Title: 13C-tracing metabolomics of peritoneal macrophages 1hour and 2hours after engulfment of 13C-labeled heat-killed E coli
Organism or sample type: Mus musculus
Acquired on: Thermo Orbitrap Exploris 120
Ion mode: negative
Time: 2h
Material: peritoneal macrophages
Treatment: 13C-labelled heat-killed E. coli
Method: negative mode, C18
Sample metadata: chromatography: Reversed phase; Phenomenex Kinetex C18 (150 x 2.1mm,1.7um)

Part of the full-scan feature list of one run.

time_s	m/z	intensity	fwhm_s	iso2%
103	206.944	6.9e4	12	-
103	414.236	6.4e4	1	-
103	229.108	5.8e4	9	-
103	261.134	5.2e5	1	12
103	202.987	3.9e5	13	-
103	220.960	1.8e5	67	-
103	213.012	1.0e5	1	-
103	176.950	7.2e4	11	-
103	192.017	6.2e4	1	-
104	143.916	2.6e5	5	-
104	185.028	2.1e5	1	-
104	201.026	2.0e5	13	-
104	187.010	1.9e5	15	-
104	232.975	1.7e5	66	-
104	218.960	8.3e4	63	-
104	213.964	7.6e4	2	-
104	112.986	5.0e5	15	-
104	360.239	9.0e4	1	-
104	199.025	6.0e4	1	-
104	222.956	7.4e4	62	-
104	389.182	6.6e4	2	-
104	217.003	4.4e5	10	-
104	207.012	3.8e5	1	-
104	353.049	3.3e5	1	-
104	236.971	3.2e5	65	-
104	182.010	2.8e5	2	-
104	277.156	1.3e5	1	-
104	178.067	1.2e5	2	-
104	115.921	1.0e5	11	-
104	99.926	9.1e4	18	-
104	256.155	7.6e4	1	-
104	206.033	6.8e4	1	-
104	307.112	6.0e4	1	-
104	227.038	5.1e4	1	-
105	212.979	5.5e5	1	-
105	243.124	2.1e5	5	-
105	273.134	9.2e4	6	-
105	545.767	8.1e4	1	-
105	183.005	7.6e4	2	-
105	231.124	7.2e4	3	-
105	207.942	6.0e4	42	-
105	145.043	4.6e5	2	-
105	361.150	3.8e5	1	-
105	159.103	1.6e5	3	-
105	157.087	1.3e5	10	-
105	333.092	1.2e5	1	-
105	213.015	1.2e5	1	-
105	185.075	1.1e5	2	-
105	144.923	9.3e4	16	-
105	192.049	8.9e4	1	-
105	241.996	8.1e4	1	-
105	231.160	7.7e4	2	-
105	213.041	7.2e4	1	-
105	255.124	6.9e4	8	-
105	213.880	6.7e4	7	-
105	209.095	6.7e4	2	-
105	173.118	3.7e5	5	-
105	207.106	2.4e5	1	-
105	183.103	2.3e5	3	-
105	287.150	1.5e5	2	-
105	213.113	9.4e4	7	-
105	403.197	9.0e4	4	-
105	275.150	6.4e4	3	-
105	296.045	5.2e4	1	-
105	297.171	1.6e5	1	-
105	100.934	1.6e5	14	-
105	295.122	1.2e5	2	-
105	192.083	1.1e5	2	-
105	461.167	7.4e4	2	-
105	177.903	7.1e4	8	-
105	341.161	5.1e4	2	-
106	214.145	4.1e5	2	-
106	285.134	7.4e4	11	-
106	227.129	2.3e5	7	-
106	257.139	1.3e5	6	-
106	227.041	1.0e5	3	-
106	165.056	7.1e4	2	-
106	173.037	6.4e4	2	-
106	157.069	5.9e4	4	-
106	244.985	5.9e4	1	-
106	207.106	5.1e5	1	-
106	239.129	1.6e5	2	-
106	262.033	1.5e5	6	-
106	227.057	8.7e4	1	-
106	280.000	7.3e4	5	-
106	197.020	6.7e4	2	-
106	195.139	5.2e4	3	-
107	126.965	4.5e5	4	-
107	236.096	3.7e5	2	-
107	234.064	2.6e5	2	-
107	359.974	8.9e4	6	-
107	224.056	7.2e4	1	-
107	168.103	6.3e4	2	-
107	213.026	6.1e4	2	-
107	218.986	5.7e4	1	-
107	242.070	1.3e5	2	-
107	289.129	1.3e5	4	-
107	269.140	9.1e4	7	-
107	230.986	6.0e4	1	-
107	78.919	3.9e5	11	-
107	483.152	2.3e5	2	-
107	245.139	2.0e5	3	-
107	247.072	1.5e5	2	-
107	290.028	1.5e5	6	-
107	505.134	6.7e4	2	-
107	441.198	6.0e4	1	-
107	177.095	5.7e4	4	-
107	185.082	3.0e5	3	-
107	281.143	2.5e5	2	-
107	189.077	2.5e5	2	-
107	101.024	2.2e5	25	-
107	417.213	1.8e5	2	-
107	175.080	1.2e5	5	-
107	253.047	1.1e5	1	-
107	343.140	9.9e4	6	-
107	217.010	8.4e4	1	-
107	687.272	8.3e4	2	-
107	547.113	5.8e4	1	-
107	423.006	5.3e4	2	-
108	300.043	4.2e5	5	-
108	519.149	4.1e5	2	-
108	322.000	2.7e5	6	-
108	87.009	2.6e5	4	-
108	163.840	2.0e5	10	-
108	115.040	1.8e5	24	-
108	367.032	1.4e5	4	-
108	317.124	8.4e4	6	-
108	201.077	8.3e4	5	-
108	329.161	7.5e4	8	-
108	331.972	7.4e4	6	-
108	380.051	1.7e5	4	-
108	434.991	1.4e5	3	56
108	331.140	1.0e5	5	-
108	211.098	9.4e4	5	-
108	737.252	6.7e4	2	-
108	195.103	6.5e4	3	-
108	167.834	6.0e4	9	-
108	342.998	5.2e4	4	-
108	257.103	3.4e5	4	-
108	165.837	1.9e5	10	-
108	268.983	1.2e5	1	-
108	482.255	1.2e5	4	-
108	511.183	9.3e4	2	-
108	289.166	8.3e4	3	-
108	363.166	8.2e4	5	-
108	239.067	7.6e4	4	-
108	223.101	7.4e4	5	-
108	319.140	7.3e4	5	-
108	244.023	6.9e4	4	-
108	409.988	6.8e4	2	-
108	379.019	6.7e4	4	-
108	302.099	6.1e4	4	-
108	261.026	3.7e5	8	-
108	355.029	3.5e5	4	-
108	357.977	2.8e5	5	-
108	287.087	2.2e5	6	-
108	301.166	2.0e5	2	-
108	363.060	1.9e5	4	-
108	118.927	1.8e5	5	-
108	273.127	1.5e5	2	-
108	317.161	1.5e5	4	-
108	279.127	1.2e5	3	-
108	357.014	1.2e5	6	-
108	256.086	1.1e5	2	-
108	342.000	9.9e4	6	-
108	297.134	8.3e4	4	-
108	199.098	8.1e4	10	-
108	223.064	7.8e4	5	-
108	378.021	7.7e4	5	-
108	427.219	6.3e4	4	-
108	562.085	6.3e4	4	-
108	312.973	5.7e4	1	-
108	161.046	5.4e4	7	-
109	267.073	4.4e5	5	-
109	262.096	1.9e5	2	-
109	498.290	1.5e5	2	-
109	259.155	1.4e5	3	-
109	416.980	1.2e5	6	-
109	99.045	1.2e5	8	-
109	241.108	1.2e5	4	-
109	259.192	1.1e5	3	-
109	355.018	1.0e5	5	-
109	143.071	8.8e4	11	-
109	303.145	8.5e4	7	-
109	98.025	8.3e4	13	-
109	448.307	8.0e4	2	-
109	885.550	6.9e4	4	-
109	325.169	6.1e4	1	-
109	262.026	6.1e4	8	-
109	319.176	5.6e4	4	-
109	303.073	5.3e4	4	-
109	227.093	5.1e4	4	-
109	229.145	4.9e5	2	-
109	431.229	4.1e5	2	-
109	241.145	3.5e5	3	-
109	121.030	2.7e5	7	-
109	115.076	2.0e5	7	-
109	343.125	1.1e5	5	-
109	354.031	9.8e4	4	-
109	197.082	7.8e4	3	-
109	377.076	7.4e4	4	-
109	145.050	6.5e4	5	-
109	194.906	3.2e5	8	-
109	406.130	1.3e5	8	-
109	258.106	8.1e4	3	-
109	356.016	6.7e4	4	-
109	425.131	6.0e4	2	-
110	377.022	3.4e5	5	-
110	278.051	2.9e5	5	-
110	146.025	2.1e5	4	-
110	773.308	1.7e5	1	-
110	321.081	1.5e5	6	-
110	596.220	1.2e5	1	-
110	225.113	8.4e4	5	-
110	381.048	8.2e4	5	-
110	351.052	8.1e4	5	-
110	633.149	7.7e4	1	-
110	412.998	6.4e4	2	-
110	297.036	5.6e4	3	-
110	109.016	5.5e4	6	-
110	408.990	5.4e4	4	-
110	318.980	3.8e5	1	-
110	249.153	1.9e5	2	-
110	307.065	1.6e5	5	-
110	281.088	1.4e5	5	-
110	569.201	1.2e5	2	-
110	222.067	1.1e5	5	-
110	482.756	9.2e4	6	-
110	337.009	8.8e4	5	-
110	391.197	7.6e4	4	-
110	269.103	7.4e4	2	-
110	97.041	6.5e4	7	-
110	71.014	6.3e4	7	-
110	146.035	6.3e4	11	-
110	291.145	5.7e4	5	-
110	341.109	5.6e4	7	-
110	389.218	5.4e4	3	-
110	302.073	4.3e5	6	-
110	362.970	2.0e5	2	-
110	171.066	1.2e5	3	-
110	273.171	9.7e4	7	-
110	377.085	7.0e4	5	-
110	267.124	6.4e4	1	-
110	358.977	6.1e4	5	-
110	76.969	5.9e4	5	-
110	313.148	5.9e4	2	-
110	268.072	5.1e4	4	-
110	305.161	1.3e5	4	-
110	303.181	8.1e4	8	-
110	641.091	6.8e4	8	-
110	323.000	5.9e4	6	-
110	195.906	5.5e4	6	-
111	215.092	4.0e5	2	-
111	447.134	2.4e5	2	-
111	279.048	2.0e5	5	-
111	333.156	1.5e5	4	-
111	306.991	1.2e5	8	-
111	146.966	1.1e5	8	-
111	151.040	9.7e4	6	-
111	119.947	9.5e4	18	-
111	288.083	7.4e4	6	-
111	313.129	6.6e4	7	-
111	373.187	6.1e4	4	-
111	135.045	2.0e5	4	-
111	363.942	1.5e5	6	-
111	102.957	1.4e5	10	-
111	271.119	9.5e4	7	-
111	365.939	9.3e4	8	-
111	159.066	8.9e4	2	-
111	521.119	7.6e4	6	-
111	261.098	6.8e4	3	-
111	325.148	6.7e4	3	-
111	303.991	6.5e4	9	-
111	385.170	6.0e4	4	-
111	139.076	5.5e4	4	-
111	288.079	5.1e4	4	-
111	482.262	2.7e5	1	-
111	310.164	2.2e5	2	-
111	129.056	1.7e5	17	-
111	342.101	1.5e5	2	-
111	297.065	1.3e5	7	-
111	363.203	1.1e5	2	-
111	253.108	1.1e5	2	-
111	197.118	7.2e4	8	-
111	254.097	6.2e4	5	-
111	73.029	5.6e4	8	-
111	212.127	5.4e4	2	-
111	165.041	4.6e5	1	-
111	412.967	4.4e5	1	-
111	368.977	3.4e5	2	-
111	264.158	1.4e5	1	-
111	300.135	1.4e5	2	-
111	225.062	1.0e5	2	-
111	315.145	9.9e4	8	-
111	324.179	9.5e4	1	-
111	163.076	9.3e4	4	-
111	241.217	7.4e4	9	-
111	403.234	6.8e4	3	-
111	254.093	5.9e4	7	-
112	89.024	2.9e5	14	-
112	92.928	2.0e5	9	-
112	278.153	1.8e5	1	-
112	327.164	1.4e5	2	-
112	655.238	9.2e4	2	-
112	118.933	9.1e4	10	-
112	339.164	8.4e4	2	-
112	134.865	6.8e4	6	-
112	166.040	6.6e4	1	-
112	127.040	6.1e4	2	-
112	203.092	5.4e4	3	-
112	201.113	1.8e5	2	-
112	287.150	1.5e5	2	-
112	361.150	1.3e5	2	-
112	267.160	1.2e5	3	-
112	301.129	1.2e5	4	-
112	213.056	1.0e5	2	-
112	387.202	9.5e4	5	-
112	245.176	8.2e4	5	-
112	304.990	7.8e4	9	-
112	169.834	7.1e4	5	-
112	399.919	7.0e4	6	-
112	300.992	6.9e4	8	-
112	113.024	6.4e4	8	-
112	349.202	5.3e4	2	-
112	201.150	5.5e5	2	-
112	182.989	2.3e5	4	-
112	174.887	1.6e5	9	-
112	167.837	8.6e4	6	-
112	515.213	8.3e4	1	-
112	401.916	6.9e4	6	-
112	116.926	6.0e4	8	-
112	587.308	1.6e5	2	-
112	347.171	1.4e5	3	-
112	263.129	1.1e5	2	-
112	94.925	1.1e5	11	-
112	487.255	9.6e4	2	-
112	345.155	9.1e4	9	-
112	265.093	6.8e4	5	-
112	193.087	5.7e4	1	-
112	325.166	5.6e4	2	-
113	144.045	3.1e5	2	-
113	295.086	2.9e5	10	-
113	256.846	1.6e5	6	-
113	201.906	1.2e5	5	-
113	289.070	9.0e4	7	-
113	371.207	8.6e4	6	-
113	361.187	8.0e4	5	-
113	375.276	7.7e4	5	-
113	244.138	7.2e4	1	-
113	443.224	5.4e4	3	-
113	253.093	4.8e5	8	-
113	209.155	2.0e5	2	-
113	238.098	1.7e5	8	-
113	155.071	1.6e5	8	-
113	271.155	1.5e5	6	-
113	239.129	1.4e5	2	-
113	295.137	1.2e5	2	-
113	320.190	1.0e5	2	-
113	462.963	1.0e5	2	-
113	341.179	9.1e4	3	-
113	425.071	7.6e4	10	-
113	200.137	6.9e4	3	-
113	259.119	6.9e4	2	-
113	199.170	6.8e4	9	-
113	163.080	5.5e4	2	-
113	343.158	5.3e4	1	-
113	208.105	1.2e5	11	-
113	94.981	1.1e5	6	-
113	284.103	8.3e4	8	-
113	476.979	8.3e4	1	-
113	375.202	6.6e4	2	-
113	255.822	6.4e4	5	-
113	339.236	5.8e4	4	-
114	335.021	3.6e5	6	-
114	273.075	2.6e5	8	-
114	337.018	1.5e5	6	-
114	392.977	1.2e5	2	-
114	325.203	9.7e4	6	-
114	297.244	6.3e4	4	-
114	283.137	2.1e5	2	-
114	506.989	1.7e5	2	-
114	351.217	1.6e5	7	-
114	209.103	9.6e4	9	-
114	275.072	8.6e4	8	-
114	447.187	8.1e4	3	-
114	401.218	6.9e4	4	-
114	298.119	5.9e4	4	-
114	195.103	5.2e4	1	-
114	129.092	4.9e5	5	-
114	534.985	4.1e5	2	-
114	349.073	1.4e5	10	-
114	442.994	1.3e5	2	-
114	449.130	1.0e5	3	-
114	332.174	9.6e4	3	-
114	347.047	8.5e4	5	-
114	373.187	8.3e4	3	-
114	507.191	7.1e4	5	-
114	151.040	7.0e4	3	-
114	162.100	6.3e4	4	-
114	403.197	5.5e4	4	-
